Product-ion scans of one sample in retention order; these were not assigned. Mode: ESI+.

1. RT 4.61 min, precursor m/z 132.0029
56.961 [81]
72.936 [11]
77.999 [12]
87.005 [77]
88.024 [23]
90.949 [7]
96.011 [100]
97.030 [31]
99.016 [6]
105.017 [22]
108.960 [16]
113.967 [34]
122.967 [8]
126.973 [11]

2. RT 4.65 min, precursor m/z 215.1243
84.960 [53]
97.009 [30]
106.994 [86]
116.979 [48]
125.006 [100]
130.012 [10]
138.996 [36]
148.023 [17]
150.018 [12]
153.002 [8]
158.007 [79]
162.013 [12]
166.034 [18]
176.018 [84]

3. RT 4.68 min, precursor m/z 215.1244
84.960 [57]
97.009 [32]
106.994 [78]
116.979 [45]
125.006 [100]
130.012 [9]
138.995 [33]
148.023 [20]
150.019 [8]
153.002 [9]
158.007 [65]
162.012 [12]
166.034 [15]
176.019 [83]

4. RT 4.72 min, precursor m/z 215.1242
78.997 [8]
84.960 [50]
97.009 [33]
106.994 [100]
116.979 [55]
125.006 [95]
130.011 [9]
138.995 [28]
148.023 [17]
150.019 [14]
158.007 [74]
162.012 [10]
166.034 [17]
176.018 [80]

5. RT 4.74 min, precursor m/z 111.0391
53.034 [4]
56.961 [100]
69.031 [3]
72.935 [4]
74.975 [4]
77.998 [4]
87.005 [23]
91.061 [2]
92.989 [4]
96.011 [38]
97.031 [16]
105.017 [11]
108.961 [7]

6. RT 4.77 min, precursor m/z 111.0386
55.050 [4]
56.961 [100]
65.036 [4]
70.037 [3]
74.975 [6]
80.035 [3]
87.005 [19]
89.964 [2]
92.987 [4]
95.024 [3]
96.011 [31]
97.030 [17]
105.019 [4]
108.960 [7]

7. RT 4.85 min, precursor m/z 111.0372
56.961 [100]
71.060 [6]
74.974 [5]
80.033 [4]
87.005 [21]
88.024 [10]
91.922 [2]
92.986 [5]
96.011 [36]
97.030 [18]
105.015 [4]
107.022 [3]
108.961 [4]

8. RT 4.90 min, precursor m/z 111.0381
56.961 [100]
69.068 [4]
71.059 [10]
74.974 [9]
87.004 [29]
88.023 [8]
92.987 [8]
94.029 [4]
96.011 [46]
97.029 [5]
108.961 [8]

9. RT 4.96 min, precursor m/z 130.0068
56.961 [16]
72.936 [4]
77.998 [15]
86.007 [5]
87.005 [73]
88.024 [14]
95.014 [7]
96.011 [100]
97.030 [31]
99.016 [4]
105.017 [19]
108.961 [7]
113.966 [28]
122.967 [10]

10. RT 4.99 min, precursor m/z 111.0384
56.961 [100]
67.051 [5]
68.047 [4]
70.039 [4]
79.053 [6]
80.047 [5]
83.059 [4]
87.005 [17]
88.024 [15]
89.042 [5]
92.988 [7]
96.011 [37]
97.030 [27]
105.017 [10]

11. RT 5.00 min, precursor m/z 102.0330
45.027 [8]
56.962 [6]
59.046 [44]
60.041 [100]
69.031 [3]
79.020 [5]
84.082 [6]
88.025 [10]
97.010 [20]
100.078 [35]

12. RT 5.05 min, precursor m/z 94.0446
53.034 [56]
56.961 [100]
67.053 [10]
71.028 [17]
80.035 [30]
83.039 [8]
89.041 [12]

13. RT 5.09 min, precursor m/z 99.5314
54.031 [3]
55.051 [3]
56.961 [54]
59.045 [43]
60.041 [100]
69.033 [6]
80.973 [10]
97.009 [40]

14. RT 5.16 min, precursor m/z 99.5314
56.961 [82]
58.062 [9]
59.045 [60]
60.041 [100]
61.026 [4]
70.063 [6]
79.018 [4]
80.974 [6]

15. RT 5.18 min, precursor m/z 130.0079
56.961 [12]
57.066 [5]
72.936 [6]
77.999 [6]
87.005 [76]
88.024 [12]
95.013 [9]
96.011 [100]
97.030 [24]
99.015 [5]
105.017 [24]
108.962 [6]
113.967 [41]
122.968 [10]

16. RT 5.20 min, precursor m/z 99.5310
55.050 [23]
56.961 [96]
58.024 [13]
59.046 [47]
60.041 [100]
80.973 [6]
83.086 [7]
97.009 [61]

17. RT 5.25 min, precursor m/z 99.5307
56.961 [100]
58.060 [5]
59.046 [60]
60.041 [89]
74.096 [5]
80.974 [14]
88.023 [7]
97.009 [40]

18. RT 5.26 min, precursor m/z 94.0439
51.018 [5]
53.034 [29]
55.052 [12]
56.961 [100]
67.052 [15]
80.034 [31]
81.033 [15]
89.041 [32]

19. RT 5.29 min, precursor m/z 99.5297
56.961 [81]
59.046 [47]
60.041 [100]
74.058 [5]
74.974 [6]
83.084 [8]
92.987 [5]
97.009 [39]

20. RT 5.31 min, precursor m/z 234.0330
97.009 [32]
106.994 [58]
116.980 [33]
125.007 [100]
148.024 [31]
158.008 [83]
167.982 [52]
168.979 [73]
176.019 [90]
184.974 [49]
194.971 [73]
209.012 [55]
212.970 [100]
229.034 [34]

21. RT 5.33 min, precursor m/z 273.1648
105.036 [33]
193.013 [25]
198.936 [14]
208.960 [13]
211.023 [37]
212.970 [12]
216.946 [23]
226.052 [11]
226.971 [21]
229.034 [96]
230.998 [11]
234.957 [100]
252.967 [52]
271.157 [27]

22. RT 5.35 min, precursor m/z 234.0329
57.066 [31]
84.960 [32]
97.009 [27]
106.995 [69]
125.005 [100]
158.007 [30]
167.982 [44]
168.979 [56]
176.018 [87]
184.974 [65]
194.971 [87]
209.011 [48]
212.969 [100]
229.034 [33]

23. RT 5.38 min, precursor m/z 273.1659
105.036 [23]
193.013 [26]
198.935 [16]
210.956 [14]
211.024 [36]
212.970 [12]
216.947 [17]
226.051 [16]
226.970 [19]
229.034 [100]
231.000 [14]
234.957 [91]
252.968 [51]
271.157 [37]

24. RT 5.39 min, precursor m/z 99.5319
56.961 [81]
59.046 [90]
60.041 [100]
60.984 [6]
62.928 [4]
74.974 [6]
80.973 [10]
97.009 [28]

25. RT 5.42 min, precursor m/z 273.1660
105.036 [22]
184.974 [9]
193.013 [14]
198.936 [11]
208.961 [12]
211.024 [36]
212.969 [11]
216.947 [23]
226.050 [11]
226.970 [16]
229.034 [100]
234.957 [84]
252.968 [40]
271.157 [35]

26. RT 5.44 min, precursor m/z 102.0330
45.028 [5]
56.961 [9]
58.062 [10]
59.046 [34]
60.041 [100]
61.026 [4]
69.032 [5]
72.044 [3]
81.033 [5]
89.041 [6]
97.009 [17]
100.077 [19]

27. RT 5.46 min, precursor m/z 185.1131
84.960 [100]
97.970 [11]
102.972 [10]
113.966 [6]
120.984 [15]
125.990 [9]
126.973 [5]
131.978 [6]
138.996 [79]
144.002 [4]
154.080 [11]
157.007 [11]
162.012 [15]
174.990 [7]

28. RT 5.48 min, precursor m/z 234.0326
106.994 [53]
116.980 [28]
125.006 [80]
150.018 [31]
158.007 [46]
165.038 [37]
167.982 [60]
168.979 [55]
176.019 [83]
184.974 [61]
194.971 [67]
209.010 [57]
212.969 [100]
229.035 [47]

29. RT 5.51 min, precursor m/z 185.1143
84.960 [100]
97.971 [7]
102.972 [10]
108.961 [6]
120.984 [18]
125.989 [9]
126.972 [6]
131.978 [9]
138.996 [90]
144.001 [7]
154.080 [9]
157.007 [7]
162.013 [18]
174.991 [8]

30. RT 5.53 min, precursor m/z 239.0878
57.066 [21]
105.036 [13]
140.964 [16]
150.019 [15]
158.974 [31]
176.986 [45]
181.991 [18]
184.975 [14]
194.996 [57]
196.966 [16]
197.016 [17]
200.001 [100]
214.978 [22]
218.012 [13]

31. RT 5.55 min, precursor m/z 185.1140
56.961 [4]
84.960 [100]
97.970 [9]
102.973 [14]
120.983 [12]
125.990 [9]
126.972 [5]
131.978 [7]
138.995 [67]
144.001 [6]
154.080 [7]
157.007 [8]
162.012 [16]
174.990 [7]

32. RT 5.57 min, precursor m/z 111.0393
56.961 [100]
67.052 [12]
69.068 [8]
71.027 [4]
79.053 [5]
80.034 [4]
87.005 [29]
88.024 [15]
91.052 [4]
92.988 [6]
96.011 [55]
97.030 [25]
105.016 [15]
108.961 [12]

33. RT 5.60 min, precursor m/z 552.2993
74.059 [9]
100.114 [90]
116.073 [9]
126.059 [26]
144.069 [19]
150.095 [13]
196.102 [29]
240.103 [26]
258.114 [27]
265.123 [100]
293.120 [17]
310.145 [44]
418.167 [12]
435.195 [14]

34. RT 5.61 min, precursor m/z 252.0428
84.960 [18]
97.009 [11]
105.036 [16]
125.989 [9]
138.995 [10]
149.022 [9]
162.012 [9]
185.044 [9]
193.012 [19]
201.039 [10]
211.023 [37]
212.969 [10]
229.034 [100]
230.037 [10]

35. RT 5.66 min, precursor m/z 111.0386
53.035 [12]
56.961 [100]
67.051 [15]
70.038 [10]
71.059 [13]
81.068 [7]
87.004 [35]
96.011 [66]
105.017 [21]
108.962 [12]

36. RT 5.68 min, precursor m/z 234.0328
91.055 [35]
97.010 [29]
106.994 [56]
125.007 [70]
139.985 [34]
158.007 [57]
167.982 [55]
168.979 [57]
176.018 [65]
184.974 [56]
194.970 [63]
209.011 [37]
212.969 [100]
229.033 [50]

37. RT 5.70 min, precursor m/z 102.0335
55.049 [11]
56.962 [5]
57.066 [6]
59.046 [54]
60.041 [100]
60.077 [14]
61.036 [8]
64.014 [4]
72.080 [9]
74.095 [4]
80.034 [4]
89.040 [4]
97.009 [5]
100.078 [22]

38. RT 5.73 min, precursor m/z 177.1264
56.961 [3]
59.046 [3]
62.999 [6]
72.985 [4]
78.997 [28]
88.982 [3]
97.009 [100]
106.994 [75]
116.979 [38]
125.006 [42]
130.011 [5]
134.991 [3]
148.023 [7]
153.002 [4]

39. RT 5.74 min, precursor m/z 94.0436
47.008 [14]
53.034 [100]
56.961 [78]
58.995 [13]
74.974 [15]
77.038 [28]
80.035 [48]
81.032 [27]
89.041 [33]

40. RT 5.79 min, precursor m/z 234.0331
97.009 [39]
106.995 [74]
125.006 [91]
148.022 [34]
150.018 [34]
158.006 [53]
167.981 [44]
168.979 [64]
176.018 [80]
184.975 [68]
194.970 [78]
209.010 [37]
212.969 [100]
229.033 [57]

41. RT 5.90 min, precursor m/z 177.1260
56.961 [5]
59.046 [11]
62.999 [6]
78.997 [26]
88.982 [4]
97.009 [100]
106.994 [77]
116.979 [38]
125.006 [44]
130.011 [5]
131.089 [4]
134.991 [4]
148.023 [7]
153.002 [4]

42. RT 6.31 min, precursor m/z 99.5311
46.059 [2]
55.050 [4]
56.961 [36]
59.046 [25]
60.041 [100]
70.068 [2]
74.975 [3]
81.068 [1]
95.020 [6]

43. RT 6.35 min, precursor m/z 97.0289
53.033 [9]
56.961 [100]
74.974 [5]
78.997 [20]
92.988 [7]
95.071 [14]

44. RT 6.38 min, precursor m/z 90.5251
45.027 [5]
55.050 [100]
65.036 [15]
73.063 [37]

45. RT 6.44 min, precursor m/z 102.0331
55.050 [7]
59.046 [19]
60.041 [100]
60.078 [4]
61.025 [4]
61.046 [7]
73.065 [4]
79.007 [2]
80.035 [2]
84.081 [4]
97.009 [8]
100.077 [15]

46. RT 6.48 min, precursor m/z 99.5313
56.961 [65]
57.065 [6]
59.046 [32]
60.041 [100]
64.926 [2]
74.974 [3]
97.008 [9]

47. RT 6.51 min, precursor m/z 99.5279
55.050 [10]
56.961 [40]
59.046 [27]
60.041 [100]
70.063 [4]
74.974 [2]
80.973 [2]
83.086 [3]
97.011 [5]

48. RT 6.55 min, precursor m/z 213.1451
84.960 [100]
88.014 [12]
102.972 [10]
104.010 [9]
120.984 [15]
122.022 [20]
125.990 [15]
132.007 [35]
138.995 [66]
150.018 [71]
157.007 [9]
158.082 [12]
162.012 [26]
167.087 [16]

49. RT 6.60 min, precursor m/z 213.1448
84.960 [100]
88.014 [11]
102.972 [11]
104.011 [10]
120.984 [15]
122.022 [21]
125.989 [18]
132.007 [37]
138.995 [68]
144.001 [12]
150.018 [86]
158.082 [18]
162.012 [25]
167.087 [22]

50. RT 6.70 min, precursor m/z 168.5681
78.996 [24]
84.960 [21]
86.019 [10]
88.982 [20]
97.009 [100]
111.997 [11]
120.026 [24]
121.003 [6]
125.006 [10]
128.954 [12]
130.011 [40]
138.995 [18]
146.965 [11]
148.023 [52]

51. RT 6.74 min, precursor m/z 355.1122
91.055 [8]
146.973 [11]
164.984 [17]
168.995 [13]
176.984 [32]
177.984 [7]
182.995 [57]
194.995 [100]
195.994 [7]
196.993 [10]
288.931 [22]
306.943 [12]
311.128 [6]
337.111 [16]

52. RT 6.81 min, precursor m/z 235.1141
57.066 [5]
77.005 [28]
81.069 [14]
91.055 [100]
95.017 [53]
106.994 [8]
113.030 [24]
117.073 [54]
125.006 [9]
150.019 [8]
168.979 [9]
184.974 [9]
194.971 [6]
212.970 [12]

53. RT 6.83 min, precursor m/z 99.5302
55.050 [4]
56.961 [30]
59.046 [29]
60.041 [100]
61.027 [2]
71.031 [1]
72.079 [2]
79.022 [1]
83.085 [4]
88.024 [2]
97.008 [5]

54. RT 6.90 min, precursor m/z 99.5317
55.050 [6]
56.961 [38]
59.046 [36]
60.041 [100]
70.063 [1]
73.064 [1]
79.017 [2]
80.973 [3]
83.085 [3]
97.031 [3]

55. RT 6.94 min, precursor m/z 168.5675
78.997 [29]
84.960 [23]
86.019 [10]
88.982 [19]
97.009 [100]
111.998 [10]
120.027 [23]
125.006 [14]
127.126 [8]
128.954 [11]
130.012 [42]
138.996 [13]
146.966 [11]
148.023 [56]

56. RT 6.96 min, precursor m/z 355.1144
146.973 [13]
164.984 [21]
168.995 [11]
176.984 [38]
182.995 [62]
184.991 [8]
194.996 [100]
196.992 [6]
266.916 [6]
270.925 [6]
288.933 [14]
306.944 [9]
330.128 [6]
337.110 [19]

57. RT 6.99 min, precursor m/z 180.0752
56.961 [100]
59.046 [4]
74.974 [5]
97.993 [14]
98.986 [3]
116.005 [6]
122.023 [4]
125.006 [3]
126.048 [3]
130.986 [6]
134.016 [19]
148.966 [4]
150.019 [4]
152.028 [3]

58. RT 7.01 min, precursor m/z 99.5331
56.961 [34]
58.062 [5]
59.045 [30]
60.041 [100]
61.045 [3]
70.063 [2]
74.096 [1]
80.973 [1]
82.065 [2]
97.009 [3]

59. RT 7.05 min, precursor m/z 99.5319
55.050 [5]
56.961 [39]
57.066 [4]
59.046 [30]
60.041 [100]
69.033 [2]
70.064 [2]
74.974 [3]
80.974 [4]
83.086 [4]
95.020 [4]

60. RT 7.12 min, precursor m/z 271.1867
57.066 [7]
72.080 [6]
130.011 [7]
148.023 [6]
174.990 [6]
186.971 [6]
208.959 [11]
223.079 [7]
226.972 [16]
240.237 [100]
241.240 [21]
248.128 [7]
251.112 [10]
254.254 [12]

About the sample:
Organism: Taonia atomaria
Acquired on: LCMS-qTOF
Preparation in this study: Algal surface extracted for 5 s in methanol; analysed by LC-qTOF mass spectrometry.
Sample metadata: material: algal surface extract; extract: methanol, 5 s surface dip
Study: Taonia atomaria EMPREINTES project
